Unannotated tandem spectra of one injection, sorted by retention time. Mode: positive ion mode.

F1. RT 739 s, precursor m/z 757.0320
115.109 (64), 173.154 (334), 174.152 (54), 175.134 (49), 197.082 (44), 200.120 (49), 214.163 (59), 223.061 (63), 231.195 (149), 233.173 (56), 243.177 (53), 429.288 (80), 485.342 (59), 486.346 (43), 487.323 (50), 754.036 (51), 754.604 (67), 757.035 (999)

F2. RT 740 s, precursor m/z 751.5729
115.110 (407), 117.088 (142), 173.153 (999), 175.131 (235), 185.136 (157), 231.194 (255), 233.175 (278), 243.169 (112), 289.236 (151), 347.281 (111), 369.254 (76), 405.322 (85), 679.469 (85), 748.370 (160), 749.260 (173), 749.363 (81), 749.498 (92), 749.564 (101)

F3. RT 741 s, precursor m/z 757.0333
115.109 (66), 117.089 (51), 133.082 (26), 173.152 (101), 174.155 (72), 185.133 (79), 197.075 (30), 214.158 (38), 223.060 (39), 231.192 (58), 429.280 (51), 485.351 (27), 753.610 (30), 754.058 (36), 754.539 (32), 754.626 (38), 755.054 (59), 757.030 (999)

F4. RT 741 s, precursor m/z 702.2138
167.057 (126), 223.063 (542), 225.045 (115), 266.996 (225), 281.052 (167), 285.007 (265), 299.059 (556), 341.017 (204), 355.069 (999), 356.072 (300), 357.067 (166), 359.026 (362), 360.026 (103), 364.281 (294), 371.096 (361), 372.091 (107), 429.089 (163), 700.462 (265)

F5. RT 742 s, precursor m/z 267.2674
98.061 (112), 109.098 (71), 112.074 (126), 121.026 (41), 124.072 (56), 124.109 (60), 126.087 (64), 136.057 (54), 140.107 (111), 167.117 (272), 168.100 (254), 178.126 (42), 181.090 (59), 193.139 (84), 207.151 (142), 224.120 (64), 225.159 (999), 265.239 (50)

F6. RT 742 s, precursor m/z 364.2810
100.074 (41), 109.097 (44), 117.020 (33), 121.099 (33), 137.079 (32), 185.109 (37), 203.175 (34), 225.125 (33), 233.019 (32), 239.196 (31), 282.279 (458), 283.280 (200), 303.156 (30), 319.160 (41), 321.182 (36), 337.219 (30), 362.266 (39), 364.284 (999)

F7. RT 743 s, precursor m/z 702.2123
149.043 (196), 223.061 (635), 225.040 (197), 233.169 (216), 266.998 (224), 281.050 (362), 282.049 (296), 285.010 (422), 297.080 (161), 299.056 (592), 341.017 (429), 355.068 (999), 356.069 (470), 357.068 (300), 359.025 (420), 364.285 (719), 371.108 (172), 429.087 (308)

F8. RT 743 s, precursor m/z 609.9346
117.091 (309), 147.062 (89), 175.132 (104), 215.146 (89), 221.082 (79), 233.174 (165), 239.095 (156), 281.047 (132), 285.008 (205), 299.057 (349), 300.063 (90), 355.069 (999), 356.067 (382), 357.066 (273), 489.058 (83), 492.318 (75), 593.318 (148), 594.338 (98)

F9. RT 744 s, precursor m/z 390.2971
119.014 (46), 152.013 (47), 167.048 (47), 225.049 (54), 226.038 (52), 247.206 (47), 280.243 (53), 308.291 (305), 309.286 (97), 330.274 (68), 348.187 (56), 348.238 (42), 348.299 (44), 349.163 (45), 363.178 (46), 388.216 (67), 388.302 (50), 390.297 (999)

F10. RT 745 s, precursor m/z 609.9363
117.090 (160), 175.133 (146), 221.082 (134), 233.174 (146), 239.091 (144), 253.153 (78), 281.053 (145), 285.006 (127), 291.212 (81), 299.055 (91), 300.063 (82), 313.193 (95), 344.968 (82), 355.071 (999), 356.068 (260), 389.245 (125), 418.989 (94), 545.358 (73)

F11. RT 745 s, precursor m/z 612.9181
149.044 (48), 175.133 (46), 221.080 (51), 223.066 (68), 239.097 (72), 241.088 (34), 274.175 (32), 281.048 (39), 285.014 (43), 299.063 (30), 355.069 (337), 356.071 (111), 357.066 (48), 389.262 (35), 491.042 (31), 594.324 (35), 611.400 (189), 612.915 (999)

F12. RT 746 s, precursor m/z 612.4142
117.090 (35), 175.130 (20), 223.063 (39), 233.168 (22), 239.091 (29), 266.994 (27), 281.048 (31), 285.010 (38), 355.072 (153), 356.073 (57), 357.064 (41), 359.025 (32), 371.099 (22), 505.330 (22), 517.276 (20), 593.342 (38), 594.335 (21), 612.415 (999)

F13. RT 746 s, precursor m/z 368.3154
97.101 (94), 123.084 (76), 171.074 (63), 181.109 (74), 237.132 (65), 251.139 (65), 270.952 (68), 285.007 (83), 294.051 (74), 306.199 (85), 307.155 (111), 308.290 (999), 309.164 (110), 309.293 (225), 310.311 (70), 324.220 (67), 326.298 (116), 349.143 (128)

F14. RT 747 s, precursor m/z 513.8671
152.075 (265), 157.122 (357), 180.103 (312), 185.128 (336), 215.163 (267), 217.121 (329), 251.184 (331), 253.151 (217), 402.198 (253), 429.284 (224), 457.253 (313), 495.326 (238), 499.250 (999), 510.850 (346), 511.295 (394), 511.337 (253), 511.432 (258), 512.311 (251)

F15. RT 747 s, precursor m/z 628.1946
207.031 (115), 223.062 (566), 224.062 (104), 225.042 (335), 266.997 (215), 281.050 (288), 285.008 (414), 286.011 (108), 299.059 (434), 300.060 (115), 341.016 (133), 342.015 (70), 355.069 (999), 356.071 (367), 357.068 (195), 359.027 (231), 360.030 (77), 371.098 (147)

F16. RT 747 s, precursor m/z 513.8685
138.057 (337), 157.122 (305), 197.088 (296), 215.167 (520), 322.182 (332), 328.138 (267), 331.248 (282), 353.239 (285), 378.205 (269), 402.202 (518), 420.211 (262), 429.272 (276), 473.278 (319), 475.262 (310), 493.275 (631), 495.327 (669), 499.260 (999), 511.308 (310)

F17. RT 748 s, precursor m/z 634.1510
117.096 (96), 135.117 (86), 147.072 (92), 223.064 (129), 228.029 (95), 268.996 (167), 283.043 (157), 284.036 (90), 287.002 (132), 299.064 (269), 300.063 (179), 355.075 (118), 356.079 (238), 357.072 (146), 358.062 (191), 359.063 (260), 373.268 (128), 634.152 (999)

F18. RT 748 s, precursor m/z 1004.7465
99.079 (103), 115.074 (300), 117.090 (99), 157.121 (999), 158.121 (118), 215.162 (398), 216.149 (74), 223.141 (75), 225.041 (131), 233.174 (207), 291.214 (87), 331.244 (79), 334.242 (74), 355.070 (146), 357.066 (102), 359.060 (103), 415.039 (83), 1004.751 (419)

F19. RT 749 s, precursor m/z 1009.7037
99.079 (25), 117.107 (13), 125.091 (18), 157.121 (68), 175.132 (19), 176.128 (15), 206.136 (17), 216.163 (15), 249.178 (17), 267.187 (14), 273.209 (19), 359.041 (14), 367.261 (15), 476.004 (14), 969.770 (13), 1006.733 (16), 1007.555 (16), 1009.705 (999)

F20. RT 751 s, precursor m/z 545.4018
102.126 (14), 138.054 (14), 161.054 (17), 177.078 (16), 181.021 (14), 183.058 (19), 193.010 (18), 219.066 (14), 257.074 (15), 273.107 (14), 305.136 (46), 351.263 (20), 399.276 (14), 433.226 (16), 461.250 (14), 501.242 (24), 543.439 (31), 545.404 (999)

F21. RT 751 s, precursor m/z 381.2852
112.072 (88), 138.095 (86), 157.135 (78), 169.111 (83), 179.180 (76), 206.082 (69), 206.111 (142), 225.158 (131), 234.113 (405), 263.174 (90), 279.175 (79), 291.169 (456), 304.206 (79), 322.214 (139), 336.225 (585), 337.228 (162), 379.272 (132), 381.288 (999)

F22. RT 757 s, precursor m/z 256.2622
96.078 (93), 97.102 (42), 102.093 (120), 107.087 (49), 112.073 (43), 130.119 (74), 138.088 (36), 154.085 (39), 155.069 (87), 158.148 (36), 159.094 (46), 186.177 (44), 196.098 (36), 210.111 (124), 211.115 (36), 212.125 (187), 238.093 (46), 256.262 (999)

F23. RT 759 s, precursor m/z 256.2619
98.067 (42), 102.086 (77), 116.108 (37), 119.091 (37), 128.100 (36), 139.113 (43), 144.136 (73), 152.062 (41), 155.068 (131), 164.065 (39), 182.076 (39), 182.115 (37), 187.174 (34), 210.110 (69), 212.128 (210), 213.128 (75), 225.159 (55), 256.260 (999)

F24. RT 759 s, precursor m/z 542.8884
99.079 (184), 116.046 (122), 121.099 (345), 143.093 (119), 149.125 (142), 157.123 (744), 175.142 (125), 197.050 (148), 197.080 (999), 206.051 (117), 255.160 (178), 295.194 (128), 405.234 (115), 499.267 (395), 523.394 (115), 539.871 (148), 541.254 (140), 541.369 (116)

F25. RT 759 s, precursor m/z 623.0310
287.949 (60), 290.924 (99), 309.954 (57), 331.956 (122), 351.956 (107), 393.967 (186), 413.977 (126), 415.975 (170), 455.986 (248), 475.998 (83), 477.985 (324), 478.979 (57), 540.007 (914), 541.009 (133), 558.015 (238), 621.384 (57), 621.419 (57), 623.031 (999)

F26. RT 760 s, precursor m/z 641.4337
117.089 (32), 151.086 (16), 173.094 (14), 175.128 (20), 215.146 (14), 227.126 (15), 233.173 (51), 234.179 (15), 255.158 (30), 291.208 (14), 327.197 (14), 342.982 (14), 389.249 (22), 415.263 (17), 516.330 (14), 563.374 (13), 621.419 (39), 641.434 (999)

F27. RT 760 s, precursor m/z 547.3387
257.078 (34), 545.366 (373), 547.339 (999)

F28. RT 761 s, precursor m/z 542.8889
99.078 (124), 121.097 (153), 149.131 (102), 151.074 (97), 157.123 (139), 197.077 (999), 198.082 (202), 199.083 (85), 215.166 (135), 221.112 (83), 233.168 (96), 235.101 (72), 237.107 (100), 245.117 (91), 263.127 (89), 273.208 (119), 429.282 (197), 447.310 (82)

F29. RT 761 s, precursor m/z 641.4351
118.125 (16), 168.108 (12), 175.133 (65), 197.070 (14), 216.182 (12), 233.168 (25), 255.166 (20), 283.044 (11), 291.219 (16), 313.195 (14), 389.247 (33), 447.293 (24), 505.343 (17), 599.289 (12), 621.438 (13), 639.394 (20), 639.443 (17), 641.433 (999)

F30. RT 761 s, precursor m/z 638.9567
117.088 (306), 157.117 (170), 175.133 (999), 176.133 (201), 186.120 (228), 191.146 (138), 233.167 (290), 291.215 (378), 313.194 (235), 372.247 (182), 389.252 (168), 430.287 (133), 447.320 (139), 487.338 (187), 506.320 (133), 517.843 (133), 636.167 (159), 637.399 (213)

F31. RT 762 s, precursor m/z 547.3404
524.348 (47), 545.364 (999), 547.341 (878)

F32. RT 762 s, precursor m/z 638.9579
115.073 (137), 117.091 (353), 155.097 (179), 175.130 (999), 218.153 (179), 233.172 (477), 234.183 (147), 244.168 (195), 271.151 (146), 291.231 (170), 371.227 (133), 437.951 (202), 487.322 (166), 563.374 (184), 621.402 (166), 636.150 (137), 636.480 (135), 637.398 (184)

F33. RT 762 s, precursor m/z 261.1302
134.075 (52), 147.107 (51), 149.106 (59), 154.076 (60), 161.100 (54), 164.108 (56), 165.086 (92), 167.074 (56), 213.140 (55), 245.104 (63), 259.185 (101), 261.129 (999)

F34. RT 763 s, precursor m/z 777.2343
223.060 (247), 225.042 (151), 267.003 (161), 281.048 (272), 285.007 (272), 299.061 (346), 300.063 (126), 341.016 (129), 342.020 (99), 355.069 (999), 356.072 (341), 357.068 (237), 359.030 (269), 371.102 (272), 372.102 (102), 429.088 (194), 430.087 (109), 445.117 (79)

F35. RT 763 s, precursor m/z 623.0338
125.991 (68), 267.938 (81), 290.006 (60), 309.950 (69), 331.957 (160), 351.957 (86), 393.974 (230), 413.970 (151), 415.969 (110), 455.988 (197), 475.986 (207), 477.988 (379), 540.005 (981), 541.006 (102), 558.012 (346), 621.401 (137), 621.439 (69), 623.030 (999)

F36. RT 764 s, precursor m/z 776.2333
149.042 (204), 223.062 (376), 266.998 (143), 281.049 (311), 285.009 (221), 297.081 (139), 299.063 (279), 300.061 (132), 341.018 (180), 355.067 (999), 356.070 (252), 357.062 (201), 359.023 (205), 360.028 (121), 371.102 (332), 372.098 (117), 429.085 (190), 430.085 (202)

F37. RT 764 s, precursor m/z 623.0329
289.940 (79), 331.954 (72), 354.930 (56), 373.963 (58), 393.971 (232), 413.984 (75), 415.973 (113), 455.986 (173), 457.977 (84), 475.988 (97), 477.985 (268), 478.991 (100), 540.005 (919), 541.011 (135), 558.015 (215), 559.017 (76), 619.404 (62), 623.033 (999)

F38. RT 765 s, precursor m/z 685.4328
147.113 (27), 191.138 (27), 191.154 (28), 224.065 (45), 277.218 (28), 286.185 (26), 329.328 (32), 359.030 (75), 391.150 (30), 429.100 (26), 467.792 (28), 591.287 (30), 608.408 (27), 637.710 (27), 682.719 (65), 683.312 (36), 683.744 (33), 685.435 (999)

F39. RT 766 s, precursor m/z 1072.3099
223.060 (112), 281.050 (109), 285.007 (102), 297.087 (94), 299.059 (201), 300.064 (93), 341.016 (94), 355.069 (999), 356.068 (432), 357.065 (186), 359.026 (274), 371.098 (571), 372.101 (178), 373.097 (97), 429.090 (312), 430.094 (148), 445.120 (242), 446.118 (173)

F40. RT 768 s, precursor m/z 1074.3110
223.060 (117), 239.095 (75), 281.049 (118), 285.005 (96), 297.083 (98), 299.057 (293), 341.018 (141), 355.068 (999), 356.068 (317), 357.065 (225), 359.028 (241), 360.030 (101), 371.102 (480), 372.099 (150), 373.094 (152), 429.089 (350), 430.089 (141), 445.120 (174)

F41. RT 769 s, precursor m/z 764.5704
101.051 (79), 101.068 (524), 102.127 (999), 103.132 (97), 104.136 (62), 209.007 (56), 217.111 (61), 225.107 (62), 234.092 (65), 254.964 (59), 270.992 (58), 329.339 (68), 438.284 (62), 485.347 (59), 524.012 (58), 708.177 (62), 727.556 (67), 762.569 (84)

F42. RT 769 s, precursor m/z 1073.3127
223.063 (128), 281.049 (125), 285.010 (143), 297.083 (95), 299.065 (167), 300.066 (94), 341.019 (92), 355.069 (999), 356.071 (373), 357.068 (207), 359.030 (164), 371.101 (464), 372.103 (153), 373.094 (165), 429.086 (443), 430.085 (204), 431.081 (87), 445.114 (178)

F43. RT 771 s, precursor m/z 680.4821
383.143 (149), 439.195 (186), 440.213 (99), 495.264 (915), 496.262 (448), 497.271 (163), 551.326 (999), 552.328 (376), 553.346 (91), 607.391 (630), 608.407 (438), 609.397 (99), 633.437 (86), 663.453 (613), 664.469 (114), 677.444 (212), 678.453 (106), 678.482 (124)

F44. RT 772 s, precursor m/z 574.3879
115.075 (26), 117.088 (25), 157.123 (66), 161.067 (24), 188.034 (23), 237.090 (25), 273.168 (25), 289.132 (25), 316.186 (25), 371.207 (24), 371.236 (56), 418.982 (24), 429.296 (37), 505.335 (25), 571.433 (25), 572.035 (42), 572.376 (60), 574.387 (999)

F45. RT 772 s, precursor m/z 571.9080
99.081 (384), 113.080 (234), 115.077 (212), 157.122 (999), 158.139 (200), 206.141 (180), 215.163 (298), 235.160 (186), 245.091 (202), 273.208 (300), 353.226 (262), 429.278 (220), 500.328 (184), 507.289 (242), 533.269 (324), 537.327 (188), 561.025 (194), 569.513 (182)

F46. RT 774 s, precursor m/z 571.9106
115.079 (356), 140.066 (394), 157.118 (999), 175.123 (453), 206.141 (470), 215.166 (635), 217.130 (368), 235.202 (356), 273.202 (686), 353.220 (491), 371.234 (483), 424.068 (402), 429.272 (580), 485.218 (415), 504.292 (478), 533.236 (428), 534.358 (423), 570.395 (520)

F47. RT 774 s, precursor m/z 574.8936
99.077 (37), 110.106 (36), 115.078 (36), 157.123 (94), 174.131 (39), 191.145 (33), 207.096 (33), 215.165 (85), 273.207 (41), 274.221 (31), 436.323 (39), 527.344 (31), 539.269 (32), 553.858 (63), 572.258 (34), 572.393 (30), 573.365 (38), 574.892 (999)

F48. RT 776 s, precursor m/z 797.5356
97.101 (44), 164.145 (29), 238.966 (30), 256.985 (30), 283.257 (32), 285.033 (31), 355.128 (29), 462.350 (45), 497.380 (38), 513.388 (31), 559.092 (29), 607.404 (31), 759.544 (44), 761.578 (35), 793.497 (52), 795.348 (136), 795.522 (543), 797.537 (999)

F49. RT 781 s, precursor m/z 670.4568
117.089 (88), 146.095 (15), 175.126 (25), 221.144 (14), 233.175 (57), 313.201 (17), 371.243 (35), 389.249 (29), 447.302 (19), 487.338 (19), 488.327 (14), 505.325 (15), 506.331 (15), 563.371 (17), 633.480 (14), 653.299 (15), 668.275 (14), 670.454 (999)

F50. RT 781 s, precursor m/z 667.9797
117.092 (817), 157.105 (271), 175.133 (649), 176.139 (235), 186.123 (295), 233.174 (999), 273.171 (224), 291.218 (235), 311.285 (242), 331.219 (416), 391.250 (229), 447.294 (387), 487.318 (330), 524.274 (264), 563.359 (229), 621.397 (301), 622.028 (453), 622.063 (288)

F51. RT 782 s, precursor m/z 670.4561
117.091 (55), 118.091 (26), 127.066 (17), 150.051 (16), 157.106 (31), 175.133 (39), 186.128 (31), 233.174 (18), 282.294 (16), 311.291 (18), 331.204 (20), 371.237 (16), 505.340 (33), 659.971 (16), 667.299 (17), 667.435 (29), 668.866 (19), 670.456 (999)

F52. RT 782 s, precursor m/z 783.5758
101.095 (173), 115.111 (459), 117.091 (249), 173.152 (999), 174.153 (170), 175.129 (237), 185.132 (172), 214.157 (297), 231.191 (536), 233.176 (234), 243.179 (176), 272.195 (218), 289.240 (129), 347.284 (139), 429.274 (195), 781.189 (614), 781.525 (312), 783.566 (209)

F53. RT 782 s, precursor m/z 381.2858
112.074 (97), 126.090 (120), 166.081 (109), 206.121 (119), 225.157 (109), 234.113 (244), 235.117 (102), 235.141 (115), 236.122 (108), 279.165 (98), 291.169 (261), 292.176 (129), 293.190 (113), 318.223 (99), 336.227 (534), 337.223 (133), 379.240 (129), 381.285 (999)

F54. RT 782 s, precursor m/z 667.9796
117.089 (999), 168.103 (205), 175.132 (467), 186.127 (570), 209.134 (245), 233.175 (547), 251.191 (216), 255.152 (247), 293.226 (273), 311.294 (304), 313.206 (273), 331.204 (365), 349.142 (249), 389.247 (213), 545.350 (226), 592.287 (232), 665.432 (365), 665.504 (310)

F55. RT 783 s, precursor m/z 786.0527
115.112 (58), 117.090 (30), 173.153 (122), 174.156 (38), 175.126 (26), 185.133 (46), 186.123 (25), 214.154 (69), 231.194 (68), 243.169 (27), 255.159 (27), 289.233 (29), 369.256 (32), 429.282 (45), 783.057 (24), 783.570 (67), 784.172 (27), 786.053 (999)

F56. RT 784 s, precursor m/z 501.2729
101.063 (31), 111.116 (38), 147.998 (36), 176.152 (26), 183.058 (29), 193.017 (57), 206.040 (60), 207.043 (66), 209.011 (33), 281.244 (28), 380.037 (29), 459.271 (37), 459.322 (27), 483.257 (36), 499.282 (32), 499.364 (27), 499.411 (33), 501.271 (999)

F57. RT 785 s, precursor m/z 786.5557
115.111 (115), 116.115 (58), 173.154 (299), 185.130 (128), 197.078 (53), 214.155 (49), 231.200 (75), 272.196 (46), 311.216 (46), 369.275 (46), 429.280 (98), 783.062 (60), 783.188 (147), 783.562 (104), 784.094 (60), 784.188 (105), 784.536 (45), 786.548 (999)

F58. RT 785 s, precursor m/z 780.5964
115.109 (235), 117.086 (170), 173.153 (999), 175.131 (200), 185.134 (215), 214.152 (280), 231.197 (374), 233.179 (189), 289.236 (150), 299.067 (128), 355.066 (351), 356.063 (140), 357.067 (226), 371.101 (155), 372.099 (145), 429.281 (153), 430.081 (159), 431.083 (178)

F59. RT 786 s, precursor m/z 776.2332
117.087 (170), 173.156 (154), 197.079 (198), 223.060 (676), 225.046 (153), 238.962 (121), 254.954 (123), 256.974 (197), 281.055 (142), 299.069 (166), 300.059 (121), 341.017 (186), 355.067 (999), 356.066 (304), 359.031 (242), 371.099 (499), 429.086 (184), 430.094 (250)

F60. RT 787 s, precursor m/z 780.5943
115.112 (349), 117.088 (194), 173.152 (999), 175.131 (227), 185.134 (131), 214.153 (160), 231.195 (405), 289.237 (184), 299.067 (145), 301.215 (94), 355.066 (179), 357.074 (110), 359.033 (113), 371.100 (123), 372.100 (238), 429.091 (101), 467.315 (91), 759.586 (110)

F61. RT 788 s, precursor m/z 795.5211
97.099 (48), 197.080 (86), 380.743 (77), 390.246 (48), 410.300 (47), 497.346 (79), 550.499 (45), 563.365 (54), 594.352 (48), 621.420 (50), 622.426 (61), 679.481 (52), 737.505 (49), 738.493 (55), 792.509 (59), 793.500 (605), 793.845 (49), 795.520 (999)

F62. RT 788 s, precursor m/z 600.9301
109.075 (276), 115.072 (344), 157.124 (999), 175.133 (498), 191.127 (223), 206.139 (368), 215.161 (670), 217.172 (234), 235.163 (500), 264.177 (227), 277.093 (227), 295.191 (218), 313.033 (243), 371.237 (598), 429.281 (399), 469.312 (479), 496.324 (218), 599.311 (340)

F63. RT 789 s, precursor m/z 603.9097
99.078 (24), 131.086 (33), 177.113 (61), 201.100 (25), 215.166 (33), 222.115 (26), 273.205 (33), 372.274 (31), 429.267 (36), 447.293 (32), 466.313 (24), 546.399 (25), 549.244 (24), 586.297 (23), 601.437 (28), 601.473 (67), 601.522 (47), 603.911 (999)

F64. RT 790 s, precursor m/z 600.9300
115.075 (413), 146.091 (207), 157.119 (999), 166.089 (201), 168.107 (233), 177.117 (285), 191.030 (196), 215.159 (275), 216.169 (228), 235.162 (230), 371.243 (394), 412.276 (211), 429.271 (336), 487.318 (296), 488.322 (279), 597.423 (196), 598.961 (228), 599.140 (264)

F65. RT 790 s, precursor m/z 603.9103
151.086 (20), 157.123 (46), 158.126 (23), 177.109 (20), 187.127 (17), 238.175 (18), 283.181 (24), 371.241 (33), 387.237 (21), 389.277 (18), 420.422 (16), 487.323 (28), 527.357 (19), 540.281 (18), 582.371 (17), 601.553 (18), 602.244 (23), 603.910 (999)

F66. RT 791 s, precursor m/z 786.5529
117.091 (69), 158.092 (113), 173.152 (213), 185.135 (82), 214.146 (79), 215.135 (82), 231.194 (129), 244.168 (78), 371.239 (67), 737.515 (71), 783.077 (99), 783.191 (151), 783.558 (146), 784.067 (88), 784.195 (158), 784.573 (163), 784.859 (231), 786.555 (999)

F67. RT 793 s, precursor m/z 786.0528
115.111 (97), 117.093 (113), 133.085 (90), 173.156 (291), 175.130 (101), 185.135 (167), 214.156 (78), 233.176 (76), 237.138 (75), 429.293 (69), 438.294 (75), 669.438 (68), 782.189 (86), 783.065 (120), 783.192 (90), 783.575 (170), 784.194 (110), 786.052 (999)

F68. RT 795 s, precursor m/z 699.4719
117.087 (93), 118.099 (55), 133.085 (57), 165.128 (56), 168.111 (53), 169.195 (43), 175.129 (58), 225.034 (44), 233.180 (65), 311.292 (51), 331.203 (45), 355.072 (107), 371.098 (57), 633.429 (82), 657.209 (47), 697.341 (67), 697.447 (45), 699.481 (999)

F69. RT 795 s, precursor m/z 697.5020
102.128 (304), 117.092 (999), 173.122 (259), 175.133 (424), 186.120 (401), 233.173 (498), 244.164 (271), 273.187 (253), 291.213 (311), 329.227 (219), 331.230 (302), 390.262 (379), 445.276 (239), 521.331 (239), 660.421 (361), 679.477 (228), 694.480 (244), 695.328 (379)

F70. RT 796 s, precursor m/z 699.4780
117.090 (108), 139.074 (30), 139.110 (27), 175.130 (89), 215.140 (39), 233.166 (74), 255.156 (47), 263.232 (42), 292.218 (32), 295.229 (26), 313.192 (27), 355.063 (49), 371.113 (28), 447.293 (27), 505.325 (50), 697.355 (28), 697.480 (40), 699.478 (999)

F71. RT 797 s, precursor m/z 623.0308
285.954 (121), 289.945 (87), 291.935 (106), 351.960 (109), 352.954 (88), 371.961 (79), 393.964 (142), 395.963 (99), 413.979 (220), 415.967 (111), 455.982 (194), 456.987 (121), 475.991 (275), 477.988 (295), 540.007 (797), 558.019 (163), 621.399 (101), 623.031 (999)

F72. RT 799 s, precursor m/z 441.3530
137.021 (53), 147.110 (87), 199.158 (78), 222.117 (54), 224.959 (196), 238.118 (59), 251.215 (58), 312.180 (149), 313.185 (54), 317.159 (57), 361.345 (55), 378.232 (76), 396.253 (94), 398.255 (102), 401.299 (75), 439.260 (62), 439.352 (62), 441.356 (999)

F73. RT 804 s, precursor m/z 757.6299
167.151 (118), 169.048 (67), 197.088 (67), 203.120 (117), 272.163 (75), 299.062 (92), 363.217 (77), 379.216 (82), 401.303 (999), 402.305 (201), 403.327 (88), 482.360 (84), 493.264 (73), 631.401 (80), 737.528 (87), 754.641 (76), 755.635 (68), 755.835 (177)

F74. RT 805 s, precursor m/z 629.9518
157.119 (637), 206.140 (600), 211.102 (467), 215.163 (588), 225.029 (455), 273.197 (584), 281.052 (637), 282.052 (483), 295.190 (423), 355.072 (572), 360.030 (399), 371.101 (475), 381.043 (431), 416.031 (415), 584.410 (435), 611.399 (765), 627.673 (999), 627.923 (790)

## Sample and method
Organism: Pseudoalteromonas sp. with Escherichia coli
Acquired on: maXis
Strain: CO348
Extract: ethyl acetate
Medium: M1 agar
Treatment: co-culture with Escherichia coli
Title: Pseudoalteromonas sp. genome mining.
Accession: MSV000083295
